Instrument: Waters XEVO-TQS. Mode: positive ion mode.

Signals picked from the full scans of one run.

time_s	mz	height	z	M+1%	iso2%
60	149.208	1.1e7	-	-	-
60	148.568	1.0e7	-	-	-
66	226.846	1.0e7	-	-	-
66	179.162	9.6e6	-	-	-
70	170.906	1.8e7	-	-	-
70	171.034	1.7e7	-	-	-
70	170.970	1.6e7	-	-	-
70	185.115	1.6e7	-	-	-
70	184.987	1.5e7	-	-	-
70	171.162	1.5e7	-	-	-
70	170.842	1.4e7	-	-	-
70	185.051	1.2e7	-	-	-
70	313.189	9.7e6	-	-	-
70	184.731	9.5e6	-	-	-
70	312.613	9.2e6	-	-	-
73	284.899	2.2e7	-	-	-
73	273.058	2.1e7	-	-	-
73	284.963	2.1e7	-	-	-
73	285.027	2.0e7	-	-	-
76	180.954	4.1e7	-	-	-
76	180.826	4.0e7	-	-	-
76	180.762	3.5e7	-	-	-
76	180.634	3.2e7	-	-	-
82	331.687	1.2e8	-	-	-
82	333.287	7.7e7	-	-	-
82	360.169	5.8e7	-	-	-
82	360.361	5.7e7	-	-	-
82	359.913	5.6e7	-	-	-
82	360.233	5.5e7	-	-	-
82	359.849	5.0e7	-	-	-
82	360.425	4.8e7	-	-	-
82	360.489	4.2e7	-	-	-
82	359.721	3.6e7	-	-	-
82	360.553	2.9e7	-	-	-
82	117.909	2.2e7	-	-	-
82	361.129	1.9e7	-	-	-
82	361.257	1.5e7	-	-	-
85	182.107	3.0e7	-	-	-
85	182.043	2.8e7	-	-	-
85	181.979	2.5e7	-	-	-
85	181.915	2.5e7	-	-	-
85	182.235	2.4e7	-	-	-
85	182.299	2.3e7	-	-	-
85	181.851	2.3e7	-	-	-
85	118.037	2.3e7	-	-	-
85	181.787	2.2e7	-	-	-
85	182.171	2.2e7	-	-	-
85	118.165	2.1e7	-	-	-
85	117.973	1.9e7	-	-	-
85	117.845	1.9e7	-	-	-
85	118.101	1.9e7	-	-	-
85	182.363	1.7e7	-	-	-
85	117.717	1.4e7	-	-	-
85	118.293	1.4e7	-	-	-
85	181.723	1.4e7	-	-	-
85	178.970	1.1e7	-	-	-
85	178.906	9.8e6	-	-	-
92	139.927	4.1e7	-	-	-
92	139.863	3.9e7	-	-	-
92	140.055	3.8e7	-	-	-
92	139.991	3.7e7	-	-	-
92	139.799	3.7e7	-	-	-
92	180.890	3.5e7	-	-	-
92	139.671	3.4e7	-	-	-
92	140.119	3.3e7	-	-	-
92	140.183	3.0e7	-	-	-
92	139.607	3.0e7	-	-	-
92	181.146	2.9e7	-	-	-
92	181.082	2.8e7	-	-	-
92	181.018	2.7e7	-	-	-
92	139.543	2.6e7	-	-	-
92	139.479	2.4e7	-	-	-
92	180.698	2.4e7	-	-	-
92	180.570	2.3e7	-	-	-
92	181.211	2.0e7	-	-	-
92	140.247	1.8e7	-	-	-
92	138.903	1.1e7	-	-	-
92	139.095	9.3e6	-	-	-
92	138.775	9.1e6	-	-	-
136	154.840	8.9e6	-	-	-
139	274.786	1.1e7	-	-	-
139	275.170	1.1e7	-	-	-
142	311.973	2.5e7	-	-	-
142	312.037	2.3e7	-	-	-
142	311.845	2.2e7	-	-	-
142	312.165	2.2e7	-	-	-
142	311.781	2.0e7	-	-	-
142	311.717	2.0e7	-	-	-
142	311.653	1.9e7	-	-	-
142	312.229	1.9e7	-	-	-
142	312.293	1.7e7	-	-	-
142	311.589	1.4e7	-	-	-
142	312.357	1.2e7	-	-	-
146	121.878	3.1e7	-	-	-
146	122.006	3.1e7	-	-	-
146	136.087	3.0e7	-	-	-
146	312.101	2.4e7	-	-	-
146	311.909	2.2e7	-	-	-
146	275.042	1.2e7	-	-	-
146	274.722	1.2e7	-	-	-
146	274.658	1.0e7	-	-	-
146	274.594	8.8e6	-	-	-
149	122.134	3.3e7	-	-	-
149	122.070	3.2e7	-	-	-
149	121.942	3.2e7	-	-	-
149	136.151	3.1e7	-	-	-
149	135.959	3.0e7	-	-	-
149	121.814	2.8e7	-	-	-
149	136.023	2.8e7	-	-	-
149	122.326	1.9e7	-	-	-
149	274.978	1.3e7	-	-	-
149	274.914	1.2e7	-	-	-
149	346.152	1.1e7	-	-	-
149	333.991	9.7e6	-	-	-
152	136.215	2.8e7	-	-	-
152	135.703	2.5e7	-	-	-
152	121.750	2.4e7	-	-	-
152	135.575	1.9e7	-	-	-
152	226.014	1.8e7	-	-	-
152	225.950	1.6e7	-	-	-
152	346.024	1.4e7	-	-	-
152	225.758	1.4e7	-	-	-
152	225.822	1.4e7	-	-	-
152	226.206	1.4e7	-	-	-
152	225.886	1.4e7	-	-	-
152	345.832	1.4e7	-	-	-
152	345.960	1.3e7	-	-	-
152	138.903	1.3e7	-	-	-
152	345.896	1.3e7	-	-	-
152	125.142	1.3e7	-	-	-
152	345.768	1.2e7	-	-	-
152	125.014	1.2e7	-	-	-
152	124.886	1.2e7	-	-	-
152	274.850	1.1e7	-	-	-
152	336.871	1.1e7	-	-	-
152	225.630	1.1e7	-	-	-
152	139.095	1.0e7	-	-	-
152	225.694	1.0e7	-	-	-
152	122.390	1.0e7	-	-	-
152	225.566	9.6e6	-	-	-
152	124.950	9.6e6	-	-	-
152	280.930	9.5e6	-	-	-
152	345.576	9.2e6	-	-	-
152	226.334	9.2e6	-	-	-
152	265.057	9.1e6	-	-	-
152	139.223	8.8e6	-	-	-
152	217.117	8.8e6	-	-	-
155	139.799	3.8e7	-	-	-
155	139.735	3.7e7	-	-	-
155	124.118	3.7e7	-	-	-
155	139.671	3.5e7	-	-	-
155	124.182	3.4e7	-	-	-
155	123.862	3.4e7	-	-	-
155	124.054	3.3e7	-	-	-
155	123.990	3.2e7	-	-	-
155	123.926	2.9e7	-	-	-
155	124.246	2.8e7	-	-	-
155	123.798	2.6e7	-	-	-
155	139.543	2.6e7	-	-	-
155	123.734	2.5e7	-	-	-
155	59.153	2.3e7	-	-	-
155	199.004	2.2e7	-	-	-
155	58.961	2.2e7	-	-	-
155	59.217	2.1e7	-	-	-
155	135.639	2.0e7	-	-	-
155	123.670	2.0e7	-	-	-
155	140.247	2.0e7	-	-	-
155	124.310	1.9e7	-	-	-
155	198.812	1.8e7	-	-	-
155	139.479	1.6e7	-	-	-
155	226.078	1.5e7	-	-	-
155	123.606	1.5e7	-	-	-
155	139.031	1.4e7	-	-	-
155	226.142	1.4e7	-	-	-
155	346.088	1.4e7	-	-	-
155	345.704	1.1e7	-	-	-
155	345.640	1.1e7	-	-	-
155	264.929	9.7e6	-	-	-
155	125.206	9.7e6	-	-	-
155	280.995	9.6e6	-	-	-
155	265.121	9.5e6	-	-	-
155	337.191	9.5e6	-	-	-
155	125.078	9.4e6	-	-	-
155	264.801	9.3e6	-	-	-
155	359.081	9.2e6	-	-	-
155	138.647	9.2e6	-	-	-
155	124.758	9.0e6	-	-	-
155	124.822	8.9e6	-	-	-
155	264.865	8.9e6	-	-	-
155	97.940	8.8e6	-	-	-
158	139.927	4.1e7	-	-	-
158	139.863	4.0e7	-	-	-
158	140.055	3.9e7	-	-	-
158	139.991	3.9e7	-	-	-
158	140.119	3.5e7	-	-	-
158	139.607	3.4e7	-	-	-
158	180.954	3.4e7	-	-	-
158	180.826	3.1e7	-	-	-
158	140.183	3.0e7	-	-	-
158	180.890	3.0e7	-	-	-
158	181.018	3.0e7	-	-	-
158	181.082	2.9e7	-	-	-
158	180.698	2.9e7	-	-	-
158	180.762	2.7e7	-	-	-
158	59.089	2.6e7	-	-	-
158	59.025	2.5e7	-	-	-
158	181.146	2.4e7	-	-	-
158	180.634	2.3e7	-	-	-
158	199.132	2.3e7	-	-	-
158	198.940	2.1e7	-	-	-
158	181.211	2.1e7	-	-	-
158	180.570	2.0e7	-	-	-
158	198.876	2.0e7	-	-	-
158	199.068	2.0e7	-	-	-
158	157.977	1.8e7	-	-	-
158	198.620	1.7e7	-	-	-
158	198.684	1.7e7	-	-	-
158	157.721	1.7e7	-	-	-
158	198.748	1.6e7	-	-	-
158	158.105	1.6e7	-	-	-
158	158.041	1.6e7	-	-	-
158	157.785	1.6e7	-	-	-
158	199.196	1.6e7	-	-	-
158	180.506	1.5e7	-	-	-
158	157.913	1.5e7	-	-	-
158	157.657	1.5e7	-	-	-
158	158.169	1.4e7	-	-	-
158	157.849	1.4e7	-	-	-
158	157.593	1.3e7	-	-	-
158	138.839	1.3e7	-	-	-
158	138.711	1.3e7	-	-	-
158	138.775	1.3e7	-	-	-
158	139.159	1.3e7	-	-	-
158	198.556	1.1e7	-	-	-
158	158.233	1.1e7	-	-	-
158	264.993	9.9e6	-	-	-
158	157.529	9.6e6	-	-	-
158	198.492	9.6e6	-	-	-
158	264.737	9.6e6	-	-	-
158	385.579	9.5e6	-	-	-
158	265.185	9.1e6	-	-	-
158	330.919	9.0e6	-	-	-
158	287.843	8.8e6	-	-	-
158	288.035	8.8e6	-	-	-
161	181.275	1.5e7	-	-	-
161	138.967	1.2e7	-	-	-
161	386.027	9.6e6	-	-	-
165	246.944	1.9e7	-	-	-
165	246.880	1.8e7	-	-	-
165	246.624	1.7e7	-	-	-
165	246.688	1.7e7	-	-	-
165	247.072	1.6e7	-	-	-
165	246.816	1.6e7	-	-	-
165	246.752	1.6e7	-	-	-
165	247.136	1.5e7	-	-	-
165	247.008	1.4e7	-	-	-
165	247.200	1.4e7	-	-	-
165	247.264	1.1e7	-	-	-
165	246.560	1.0e7	-	-	-
171	359.721	6.8e7	-	-	-
171	361.001	4.0e7	-	-	-
171	361.129	3.9e7	-	-	-
171	361.193	3.6e7	-	-	-
171	361.257	3.6e7	-	-	-
171	360.617	3.5e7	-	-	-
171	360.873	3.5e7	-	-	-
171	359.657	3.4e7	-	-	-
171	360.745	2.9e7	-	-	-
171	333.927	2.5e7	-	-	-
171	367.849	1.0e7	-	-	-
171	368.105	1.0e7	-	-	-
171	359.593	9.9e6	-	-	-
171	368.041	9.7e6	-	-	-
171	368.362	9.6e6	-	-	-
171	367.977	9.2e6	-	-	-
171	368.233	9.1e6	-	-	-
174	332.391	1.3e8	-	-	-
174	332.455	1.3e8	-	-	-
174	333.351	1.3e8	-	-	-
174	332.327	1.3e8	-	-	-
174	331.687	1.3e8	-	-	-
174	331.751	1.3e8	-	-	-
174	331.815	1.3e8	-	-	-
174	331.879	1.3e8	-	-	-
174	331.943	1.3e8	-	-	-
174	332.007	1.3e8	-	-	-
174	332.071	1.3e8	-	-	-
174	332.135	1.3e8	-	-	-
174	332.199	1.3e8	-	-	-
174	332.263	1.3e8	-	-	-
174	332.903	1.3e8	-	-	-
174	333.287	1.3e8	-	-	-
174	332.839	1.3e8	-	-	-
174	333.223	1.3e8	-	-	-
174	333.159	1.3e8	-	-	-
174	332.519	1.3e8	-	-	-
174	333.031	1.3e8	-	-	-
174	332.967	1.3e8	-	-	-
174	332.583	1.3e8	-	-	-
174	333.095	1.3e8	-	-	-
174	333.415	1.3e8	-	-	-
174	332.711	1.3e8	-	-	-
174	332.775	1.3e8	-	-	-
174	360.169	1.3e8	-	-	-
174	360.105	1.3e8	-	-	-
174	332.647	1.3e8	-	-	-
174	360.041	1.2e8	-	-	-
174	360.297	1.2e8	-	-	-
174	360.233	1.2e8	-	-	-
174	359.913	1.2e8	-	-	-
174	359.977	1.2e8	-	-	-
174	360.361	1.1e8	-	-	-
174	360.425	1.0e8	-	-	-
174	359.849	9.8e7	-	-	-
174	331.623	9.2e7	-	-	-
174	333.543	8.7e7	-	-	-
174	359.785	8.6e7	-	-	-
174	360.489	8.1e7	-	-	-
174	360.553	5.9e7	-	-	-
174	360.937	3.5e7	-	-	-
174	361.321	3.5e7	-	-	-
174	361.065	3.3e7	-	-	-
174	361.385	3.3e7	-	-	-
174	360.809	3.2e7	-	-	-
174	360.681	2.6e7	-	-	-
174	361.449	2.5e7	-	-	-
174	333.863	2.3e7	-	-	-
174	333.991	2.1e7	-	-	-
174	361.513	2.1e7	-	-	-
174	333.735	2.0e7	-	-	-
174	303.588	1.2e7	-	-	-
177	304.100	1.3e8	-	-	-
177	304.292	1.3e8	-	-	-
177	304.164	1.3e8	-	-	-
177	304.228	1.3e8	-	-	-
177	304.036	1.3e8	-	-	-
177	303.972	1.2e8	-	-	-
177	304.356	1.1e8	-	-	-
177	304.420	1.1e8	-	-	-
177	303.844	9.9e7	-	-	-
177	303.908	9.9e7	-	-	-
177	303.780	8.9e7	-	-	-
177	304.484	7.4e7	-	-	-
177	303.716	6.4e7	-	-	-
177	304.548	5.0e7	-	-	-
177	303.652	4.0e7	-	-	-
177	305.188	3.3e7	-	-	-
177	305.124	3.2e7	-	-	-
177	304.932	3.0e7	-	-	-
177	305.060	3.0e7	-	-	-
177	305.316	3.0e7	-	-	-
177	304.996	2.9e7	-	-	-
177	305.252	2.9e7	-	-	-
177	304.804	2.4e7	-	-	-
177	304.868	2.4e7	-	-	-
177	304.676	2.4e7	-	-	-
177	304.740	2.0e7	-	-	-
177	331.559	1.4e7	-	-	-
187	178.202	9.8e6	-	-	-
187	178.074	9.4e6	-	-	-
190	268.065	1.0e7	-	-	-
190	267.809	9.9e6	-	-	-
190	268.193	9.1e6	-	-	-
190	268.001	9.0e6	-	-	-
193	136.087	1.0e8	-	-	-
193	135.959	9.6e7	-	-	-
193	136.023	9.5e7	-	-	-
193	135.831	9.3e7	-	-	-
193	135.895	9.2e7	-	-	-
193	136.151	9.1e7	-	-	-
193	135.767	8.8e7	-	-	-
193	136.215	8.1e7	-	-	-
193	135.703	7.3e7	-	-	-
193	136.279	5.7e7	-	-	-
193	135.575	5.1e7	-	-	-
193	136.343	3.0e7	-	-	-
193	267.745	1.0e7	-	-	-
193	267.937	9.6e6	-	-	-
193	136.919	9.5e6	-	-	-
193	267.681	9.2e6	-	-	-
196	135.639	6.7e7	-	-	-
196	135.511	2.5e7	-	-	-
196	182.107	1.4e7	-	-	-
196	182.171	1.3e7	-	-	-
196	181.979	1.2e7	-	-	-
196	182.299	1.2e7	-	-	-
196	182.043	1.2e7	-	-	-
196	181.915	1.1e7	-	-	-
196	181.851	1.1e7	-	-	-
196	182.235	9.7e6	-	-	-
206	344.872	2.8e7	-	-	-
206	345.000	2.8e7	-	-	-
218	118.037	1.3e8	-	-	-
218	117.909	1.3e8	-	-	-
218	181.146	2.3e7	-	-	-
218	180.634	1.9e7	-	-	-
218	180.570	1.5e7	-	-	-
218	178.906	1.2e7	-	-	-
218	178.970	1.1e7	-	-	-
218	181.275	1.1e7	-	-	-
